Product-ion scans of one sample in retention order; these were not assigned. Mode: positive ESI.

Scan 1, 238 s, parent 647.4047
89.060:17 115.077:5 133.083:5 163.119:5 185.117:5 215.127:100 216.131:6 259.162:18 303.181:9 347.207:7 391.227:6 446.267:5 611.363:17 612.370:6 629.376:16 644.008:16 645.023:8 647.400:25

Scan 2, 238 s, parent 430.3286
84.081:11 103.062:9 128.065:14 153.131:12 163.101:12 177.109:11 185.996:13 186.128:10 198.939:13 204.228:9 239.130:10 259.057:11 332.853:9 334.188:15 366.204:9 415.236:9 428.326:19 430.328:100

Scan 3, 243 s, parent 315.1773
116.052:6 203.107:5 212.203:7 214.871:5 221.097:7 224.935:7 227.103:6 229.129:5 252.989:7 256.140:18 257.138:6 261.108:8 290.880:7 315.180:100

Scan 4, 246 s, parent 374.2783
107.084:8 133.101:5 145.102:5 157.098:5 159.116:7 161.131:6 183.117:4 189.163:5 199.147:10 213.165:6 241.196:6 247.176:9 261.190:5 319.243:4 337.258:4 355.263:100 356.264:22 374.281:17

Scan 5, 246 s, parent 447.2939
146.091:2 149.024:4 158.078:3 193.053:6 215.052:2 235.801:2 237.098:4 242.921:2 295.167:3 304.111:3 360.119:2 427.247:4 428.327:4 429.227:3 430.332:4 431.328:4 445.150:3 447.293:100

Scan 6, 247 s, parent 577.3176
133.086:35 144.073:10 177.111:22 188.108:22 193.111:11 207.788:14 254.151:13 263.143:13 455.285:10 462.105:11 465.251:20 485.006:13 487.181:11 489.040:11 574.378:11 575.286:10 575.321:11 577.322:100

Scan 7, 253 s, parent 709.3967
112.111:7 177.113:9 199.133:6 215.177:6 230.148:9 253.139:7 301.157:7 306.837:6 449.019:6 575.260:9 581.704:7 619.001:7 625.694:6 641.085:7 706.437:13 707.362:6 707.877:7 709.401:100

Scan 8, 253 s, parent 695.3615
136.968:9 199.133:11 208.096:33 252.120:13 264.120:15 280.117:100 281.133:19 301.156:18 303.109:10 343.167:26 393.219:12 405.206:31 407.221:10 443.226:10 592.313:12 605.071:11 692.074:13 695.354:12

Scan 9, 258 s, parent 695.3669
129.073:10 180.077:10 208.098:23 209.102:10 246.982:10 265.132:11 280.116:100 281.122:22 282.141:12 343.172:17 405.202:23 427.196:14 445.193:16 491.261:10 530.295:12 586.948:10 591.302:17 693.391:16

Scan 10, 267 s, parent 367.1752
79.052:9 116.070:9 120.079:8 139.058:9 161.134:16 167.873:8 225.100:8 232.984:12 235.140:10 263.168:9 307.157:12 308.113:9 308.164:17 313.173:9 323.184:11 333.178:16 343.206:10 367.175:100

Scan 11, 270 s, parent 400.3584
398.343:10 400.357:100

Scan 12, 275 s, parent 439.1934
91.052:3 111.077:3 119.085:13 177.129:9 217.119:3 217.200:4 237.130:4 245.202:3 259.134:3 319.147:9 349.291:3 379.176:14 380.179:3 385.191:4 387.059:5 387.266:3 437.688:4 439.196:100

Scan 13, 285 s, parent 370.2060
123.010:10 131.978:7 132.013:12 148.086:8 160.111:7 174.019:9 184.798:7 191.147:9 213.162:8 215.094:10 218.047:7 231.044:7 247.166:8 276.986:7 287.058:8 327.165:8 355.264:16 370.201:100

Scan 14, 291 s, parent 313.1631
83.047:9 91.054:7 126.035:9 151.116:21 163.007:7 189.165:6 203.113:7 239.165:6 294.201:6 304.194:5 311.194:14 313.160:100

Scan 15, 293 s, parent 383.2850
89.062:2 127.112:2 171.085:1 171.138:100 172.142:13 173.143:2 261.140:1 321.184:1 322.168:2 343.134:1 365.255:6 366.257:3 381.187:4 383.289:1

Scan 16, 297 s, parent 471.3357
89.059:4 127.112:1 133.086:4 171.138:100 172.142:10 173.146:1 177.112:1 303.215:1 447.174:1 453.304:15 454.312:4 469.205:1 471.333:3

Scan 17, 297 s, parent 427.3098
89.059:3 133.086:2 171.138:100 172.142:12 173.146:2 177.112:4 225.004:2 283.179:2 303.213:1 391.416:1 409.279:12 410.281:3 425.168:1 425.214:1

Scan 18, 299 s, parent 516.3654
89.059:4 127.111:1 133.085:4 171.138:100 172.141:12 173.146:1 177.111:3 303.216:2 375.200:1 497.333:19 498.337:4 514.359:20 516.366:1

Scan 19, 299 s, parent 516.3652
89.059:4 133.087:3 171.138:100 172.142:12 173.143:1 177.115:1 375.201:1 497.332:17 498.338:5 499.337:2 514.358:23 516.362:1

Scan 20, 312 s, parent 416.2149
107.086:3 117.070:2 119.085:100 120.088:7 121.089:2 133.063:4 135.080:17 147.064:4 221.155:4 277.008:2 281.150:2 379.210:2 391.160:2 399.296:2 409.156:3 414.165:2 414.198:2 416.214:3

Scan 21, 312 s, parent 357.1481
91.053:8 159.117:7 169.029:5 218.156:13 221.151:7 237.149:7 237.187:7 239.164:10 260.161:6 277.007:8 313.170:9 314.192:10 315.181:7 332.196:6 333.199:12 354.016:9 355.265:7 357.147:100

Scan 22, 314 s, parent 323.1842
81.069:9 123.112:20 155.033:6 167.947:11 171.121:7 171.134:9 230.032:6 240.970:9 241.183:9 263.108:6 263.155:9 266.832:12 323.186:100

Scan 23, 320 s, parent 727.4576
89.061:7 171.107:6 200.160:7 211.112:7 321.250:9 339.253:10 357.146:9 357.278:10 358.288:15 415.282:100 416.283:41 433.290:22 434.307:15 665.314:10 703.307:7 709.456:7 722.325:11 725.329:17

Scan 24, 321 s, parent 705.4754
175.151:4 185.157:4 195.143:12 207.141:8 217.189:4 229.196:5 243.210:5 247.173:4 258.229:4 339.255:4 340.275:10 357.151:4 357.279:100 358.283:31 359.292:7 375.281:5 376.305:5 387.163:4

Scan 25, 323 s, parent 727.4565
80.947:2 167.117:2 177.114:4 197.134:3 285.183:3 311.108:3 357.277:7 358.282:4 415.282:100 416.284:27 417.288:7 427.207:3 433.294:25 434.300:3 605.298:2 664.311:4 724.340:2 725.335:8

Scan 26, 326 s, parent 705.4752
135.116:3 149.130:6 161.133:6 195.139:4 221.154:4 225.162:4 247.168:4 275.201:5 285.184:5 337.255:6 338.253:6 339.266:7 355.265:18 356.268:5 357.280:100 358.282:26 373.273:9 375.290:6

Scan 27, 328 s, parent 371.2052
119.085:2 129.106:2 133.105:2 159.119:2 169.030:2 225.111:2 238.139:2 246.082:3 261.087:2 268.280:2 301.171:2 323.680:2 327.205:3 327.985:2 329.180:2 347.210:2 355.264:3 371.205:100

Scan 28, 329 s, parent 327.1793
79.054:3 81.067:3 82.039:4 89.062:7 91.053:3 93.073:3 137.134:3 145.085:4 149.137:3 159.025:3 166.093:4 171.010:10 185.037:3 207.175:4 251.118:4 263.209:4 296.094:3 327.180:100

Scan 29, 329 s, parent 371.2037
91.054:4 93.072:4 159.080:5 168.089:6 180.100:6 191.177:5 227.924:4 245.161:4 247.924:6 269.279:4 271.937:5 290.917:5 302.206:6 328.206:4 337.248:6 344.916:4 356.964:8 371.204:100

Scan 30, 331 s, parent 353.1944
81.072:8 115.055:9 120.978:16 159.022:13 171.138:7 172.140:7 188.010:11 211.039:8 224.239:9 229.092:8 277.150:10 290.103:8 293.167:15 309.202:8 313.188:18 349.204:12 351.216:13 353.197:100

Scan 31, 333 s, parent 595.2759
121.096:19 131.085:13 134.053:13 135.083:14 181.102:17 191.140:11 227.205:17 273.181:12 275.234:13 357.200:14 415.209:14 477.293:13 499.188:12 535.255:24 536.283:17 538.280:12 593.345:18 595.267:100

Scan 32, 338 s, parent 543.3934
89.059:4 133.086:5 177.113:3 199.170:100 200.173:13 201.174:1 331.246:1 375.197:1 525.364:17 526.369:4 543.391:7

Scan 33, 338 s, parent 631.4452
89.060:5 133.086:7 177.113:3 199.170:100 200.174:10 201.174:1 463.252:2 613.415:10 614.419:4 631.447:13

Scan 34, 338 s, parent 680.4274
507.275:5 680.428:100

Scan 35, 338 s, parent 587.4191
89.059:5 133.086:4 177.112:2 199.170:100 200.173:15 201.176:1 331.248:1 419.226:1 525.363:1 569.391:13 570.394:4 571.402:1 587.419:12

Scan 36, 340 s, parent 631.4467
89.059:6 133.087:8 177.109:3 199.170:100 200.173:12 201.177:2 331.250:2 463.253:2 613.417:12 614.421:5 631.448:16

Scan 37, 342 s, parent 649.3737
87.050:3 131.086:4 144.076:3 199.170:4 227.176:8 287.200:4 322.196:3 345.209:4 349.111:3 483.274:3 496.760:3 511.269:4 527.279:4 571.288:4 646.409:3 647.337:4 647.428:6 649.378:100

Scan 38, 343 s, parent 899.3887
87.042:6 147.076:6 167.083:9 171.116:12 217.152:6 223.150:8 263.149:7 266.167:8 293.195:6 597.285:6 599.280:7 780.340:7 837.383:6 839.389:11 840.373:9 895.445:6 897.416:21 899.398:100

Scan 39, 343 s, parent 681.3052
83.098:12 131.084:14 177.114:18 199.160:13 213.061:12 299.196:19 321.185:15 341.217:13 359.217:14 382.198:13 441.224:22 501.248:25 561.267:15 621.287:22 658.052:12 678.418:16 679.422:51 681.312:100

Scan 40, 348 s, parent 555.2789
89.063:11 111.118:13 113.056:7 145.132:10 147.085:7 174.101:8 177.125:10 199.127:8 205.119:9 243.050:8 371.229:8 375.242:11 395.976:12 473.134:8 492.169:8 495.252:11 553.303:17 555.281:100

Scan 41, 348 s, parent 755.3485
89.058:11 133.101:12 159.116:9 169.099:11 313.216:16 393.240:10 453.263:15 513.283:9 515.261:12 633.342:10 635.304:20 693.349:17 694.341:17 695.329:31 753.365:100 753.491:16 753.834:8 755.354:96

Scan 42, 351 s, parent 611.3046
173.131:11 175.145:15 227.197:10 289.212:10 347.126:10 369.243:11 371.216:18 429.276:10 431.242:12 489.264:11 491.264:19 493.283:10 549.310:29 551.281:49 552.291:21 608.378:21 609.325:72 611.308:100

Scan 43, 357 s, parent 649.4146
110.072:5 133.090:10 152.106:5 173.134:6 205.161:7 277.219:11 338.187:5 365.141:5 484.301:5 529.285:5 529.335:6 591.324:6 646.343:5 646.424:23 647.378:12 647.430:15 647.762:6 649.408:100

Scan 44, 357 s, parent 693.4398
117.069:11 119.084:9 131.087:10 166.088:9 186.142:9 213.164:10 247.176:10 255.204:10 515.302:14 553.524:9 577.301:14 615.347:9 635.347:23 689.444:11 690.403:13 690.447:25 691.451:12 693.436:100

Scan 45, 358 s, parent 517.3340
80.069:7 107.083:8 119.086:9 135.116:9 147.119:9 203.177:9 229.198:7 275.197:15 349.046:8 373.208:7 395.248:10 441.119:7 441.287:12 443.268:11 472.185:12 514.305:13 515.350:17 517.337:100

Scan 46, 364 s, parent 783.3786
143.085:7 207.113:6 481.293:8 543.280:8 544.298:8 601.338:10 603.340:8 659.387:6 663.346:10 721.377:15 722.394:10 723.365:14 779.374:7 779.502:6 780.507:9 781.315:6 781.396:76 783.388:100

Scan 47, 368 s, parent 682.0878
89.059:58 117.090:22 121.064:20 133.086:58 144.078:17 177.115:36 210.117:19 221.139:24 247.203:22 291.232:22 451.236:24 676.074:17 678.788:17 679.424:23 679.450:23 680.094:37 680.432:47 682.087:100

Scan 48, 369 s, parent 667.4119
80.056:17 87.043:22 89.059:41 117.090:18 121.065:25 133.085:56 144.077:32 165.087:20 177.111:54 188.109:20 221.139:32 247.205:18 451.229:20 495.246:17 660.074:25 665.431:24 665.758:31 667.405:100

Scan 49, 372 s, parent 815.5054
87.045:6 89.058:26 117.090:7 121.066:8 133.086:35 144.080:5 177.112:14 221.138:7 227.202:100 228.205:16 247.205:16 248.207:6 291.229:6 805.004:7 811.543:9 812.490:6 813.013:55 813.514:53

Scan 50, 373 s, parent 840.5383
133.085:1 227.203:3 228.202:2 639.357:3 836.587:2 837.503:10 837.586:1 838.008:9 838.504:5 839.013:1 840.537:100

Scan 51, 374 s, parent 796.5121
227.201:3 228.205:2 595.331:3 792.555:2 793.475:5 793.978:4 794.484:2 794.977:2 796.512:100

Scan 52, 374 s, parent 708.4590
89.059:2 133.086:2 507.277:3 705.427:5 705.926:4 706.428:2 708.460:100

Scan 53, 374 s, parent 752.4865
133.086:1 227.202:2 228.205:1 551.305:4 749.450:3 749.951:3 750.455:2 752.486:100

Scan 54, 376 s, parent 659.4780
89.060:5 133.086:7 177.113:3 221.139:1 227.201:100 228.204:17 229.206:2 359.280:1 463.252:2 597.421:2 641.448:14 642.451:5 643.455:1 659.478:21

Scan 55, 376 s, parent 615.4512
89.060:4 133.086:5 177.112:2 221.138:1 227.201:100 228.205:15 229.209:2 419.226:2 597.422:10 598.428:4 615.451:12

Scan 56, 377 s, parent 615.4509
89.059:4 133.086:5 177.113:3 221.137:1 227.201:100 228.205:15 229.208:2 359.279:1 419.227:2 553.394:2 597.421:16 598.425:6 599.425:1 615.451:17

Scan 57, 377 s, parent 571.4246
89.059:4 133.086:4 177.113:2 227.201:100 228.204:16 229.209:2 375.200:1 553.396:14 554.398:4 571.425:8

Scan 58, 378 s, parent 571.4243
89.060:4 133.086:4 177.113:2 227.201:100 228.205:14 229.208:2 375.199:1 553.396:14 554.398:4 571.426:8

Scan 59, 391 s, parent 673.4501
87.045:6 89.060:10 132.073:5 165.092:6 205.110:5 247.213:5 256.122:4 276.160:6 313.251:5 375.768:4 395.242:5 537.495:7 551.338:5 665.422:5 670.441:6 670.953:7 671.441:9 673.447:100

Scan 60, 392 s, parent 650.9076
89.057:30 121.065:32 133.087:19 181.956:19 221.137:19 324.271:19 325.278:100 472.277:22 531.299:49 591.318:55 592.315:32 593.327:20 647.386:28 648.393:23 648.427:27 648.728:24 648.923:26 650.901:58

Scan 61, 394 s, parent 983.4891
121.103:6 145.098:7 623.338:8 681.392:7 683.368:6 684.379:10 741.417:10 801.422:10 801.445:10 803.413:17 861.456:9 863.439:8 863.481:8 922.485:7 923.457:10 981.509:74 981.636:8 983.490:100

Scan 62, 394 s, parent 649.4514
89.059:7 121.108:3 133.092:5 159.117:4 169.106:3 231.165:3 267.178:3 325.270:3 471.266:10 472.275:3 531.318:3 591.339:7 646.351:6 646.433:6 646.886:6 647.355:3 647.404:17 649.454:100

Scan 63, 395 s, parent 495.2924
85.102:14 97.062:13 133.084:20 177.124:15 177.162:15 239.252:14 254.211:12 323.134:18 363.232:15 375.254:59 434.252:15 435.272:58 436.278:21 466.326:13 492.433:13 492.789:13 492.820:12 495.288:100

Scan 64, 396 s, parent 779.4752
89.059:4 133.090:3 135.114:2 190.076:2 221.144:2 227.202:4 228.201:4 481.307:2 541.328:2 700.528:2 733.472:3 775.510:6 775.974:2 776.515:6 777.431:4 777.497:8 777.959:2 779.474:100

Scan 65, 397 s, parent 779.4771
183.097:2 227.202:8 228.205:5 321.253:2 345.235:2 451.237:2 541.320:2 543.318:2 543.352:2 585.331:2 661.368:2 721.403:2 723.393:2 775.524:6 776.453:3 776.519:3 777.484:6 779.478:100

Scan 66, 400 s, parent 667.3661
133.083:9 177.115:5 205.109:5 227.201:62 228.203:13 307.272:5 325.271:8 359.274:4 427.278:6 428.294:5 487.305:14 547.328:22 607.341:28 608.349:13 664.386:6 664.461:5 665.389:17 667.367:100

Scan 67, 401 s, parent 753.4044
133.087:12 173.136:8 325.276:18 453.294:7 513.319:17 571.359:7 573.336:10 574.358:8 633.360:12 634.364:8 691.391:8 693.379:29 694.387:12 749.467:39 750.466:29 751.424:40 751.477:18 753.404:100

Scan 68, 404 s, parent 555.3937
89.059:3 97.096:1 133.088:5 161.079:1 177.117:5 227.201:100 228.206:15 255.232:11 256.238:2 257.230:3 509.369:2 510.357:2 513.350:1 552.864:2 553.296:7 553.336:5 553.873:2 555.395:12

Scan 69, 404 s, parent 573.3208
80.055:3 89.061:8 123.115:4 133.087:7 161.134:4 187.149:4 255.231:20 259.247:5 271.249:3 319.140:5 439.302:4 499.331:3 501.307:14 557.367:4 567.180:3 570.463:4 570.667:3 573.327:100

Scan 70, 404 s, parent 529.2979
117.098:3 133.090:3 177.115:4 255.234:39 256.231:8 303.106:7 327.187:4 327.211:5 353.244:4 407.757:3 457.279:11 458.283:6 509.400:5 510.416:4 522.342:7 522.846:4 526.428:5 529.298:100

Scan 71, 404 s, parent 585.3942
89.058:6 107.084:4 133.085:6 227.199:58 228.205:11 255.233:13 345.302:5 462.290:8 480.980:4 521.314:4 522.308:11 523.313:5 558.014:6 582.334:48 582.454:4 582.875:6 583.334:22 585.398:100

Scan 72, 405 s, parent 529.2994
89.060:4 177.112:3 188.100:2 221.145:2 227.197:3 228.205:3 255.231:35 256.232:4 257.099:3 289.247:2 303.103:4 341.825:2 377.224:4 457.276:16 509.407:2 525.857:4 526.431:2 529.300:100

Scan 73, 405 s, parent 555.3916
87.043:1 89.061:3 133.084:2 149.130:2 159.120:2 227.201:100 228.207:17 249.136:2 255.232:9 256.240:2 433.287:2 493.313:2 509.371:2 552.330:3 552.851:2 553.341:6 553.833:1 555.395:11

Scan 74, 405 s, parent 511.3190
83.086:3 89.059:8 117.092:5 133.084:10 142.028:6 188.104:4 227.202:100 228.205:21 254.132:4 255.232:68 256.240:13 257.235:4 265.166:4 377.218:3 466.339:3 508.853:3 509.312:4 511.318:78

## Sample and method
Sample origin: Homo sapiens
Acquired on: maXis impact HD
Preparation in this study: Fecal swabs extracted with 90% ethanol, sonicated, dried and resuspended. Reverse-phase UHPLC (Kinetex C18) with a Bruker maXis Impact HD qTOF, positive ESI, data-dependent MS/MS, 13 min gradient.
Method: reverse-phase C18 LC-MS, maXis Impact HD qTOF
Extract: 90% ethanol-water
Material: stool (fecal swab)
Project: American Gut Phase 1 - Metabolomics
Tags: human, stool, fecal, metabolome
